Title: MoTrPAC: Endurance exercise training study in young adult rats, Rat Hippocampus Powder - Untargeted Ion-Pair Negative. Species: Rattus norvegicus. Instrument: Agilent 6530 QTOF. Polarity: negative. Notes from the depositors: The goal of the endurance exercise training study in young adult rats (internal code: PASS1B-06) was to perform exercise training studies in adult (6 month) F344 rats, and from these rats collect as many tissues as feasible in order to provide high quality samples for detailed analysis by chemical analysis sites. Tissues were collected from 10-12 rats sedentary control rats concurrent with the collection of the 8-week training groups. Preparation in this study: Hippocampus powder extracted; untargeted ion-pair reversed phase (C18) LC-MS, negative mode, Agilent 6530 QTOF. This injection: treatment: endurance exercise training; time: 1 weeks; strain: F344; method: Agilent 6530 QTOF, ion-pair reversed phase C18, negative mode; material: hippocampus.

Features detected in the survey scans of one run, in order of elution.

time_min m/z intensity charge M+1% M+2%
15.02 945.230 1.4e3 - - -
15.02 543.309 1.1e3 - - -
15.02 457.236 1.1e3 - - -
15.03 591.292 3.7e3 1 35 -
15.03 362.238 3.4e3 - - -
15.03 557.291 2.8e3 1 55 -
15.03 497.316 2.2e3 - - -
15.03 469.029 1.4e3 - - -
15.03 349.206 1.4e3 - - -
15.03 471.264 1.2e3 - - -
15.05 424.178 4.7e3 1 27 -
15.05 578.346 4.6e3 1 32 -
15.05 581.322 4.4e3 1 33 -
15.05 1137.700 4.2e3 1 64 34
15.05 337.206 3.7e3 - - -
15.05 679.246 2.6e3 1 45 -
15.05 764.224 1.5e3 - - -
15.05 671.353 1.5e3 - - -
15.05 608.353 1.3e3 - - -
15.05 673.295 1.3e3 - - -
15.05 1050.649 1.1e3 - - -
15.05 869.562 1.1e3 - - -
15.05 934.179 1.0e3 - - -
15.05 732.622 1.0e3 - - -
15.05 882.534 9.9e2 - - -
15.07 1097.652 3.2e3 - - -
15.07 1093.673 2.8e3 1 72 32
15.07 568.255 2.7e3 1 41 -
15.07 1053.627 2.5e3 - - -
15.07 573.310 2.1e3 1 38 -
15.07 679.304 2.0e3 - - -
15.07 421.204 1.8e3 - - -
15.07 594.132 1.7e3 - - -
15.07 475.329 1.6e3 1 42 -
15.07 767.258 1.4e3 - - -
15.07 679.109 1.3e3 - - -
15.07 378.242 1.3e3 - - -
15.08 342.265 4.1e3 - - -
15.08 682.286 3.7e3 - - -
15.08 509.157 2.1e3 - - -
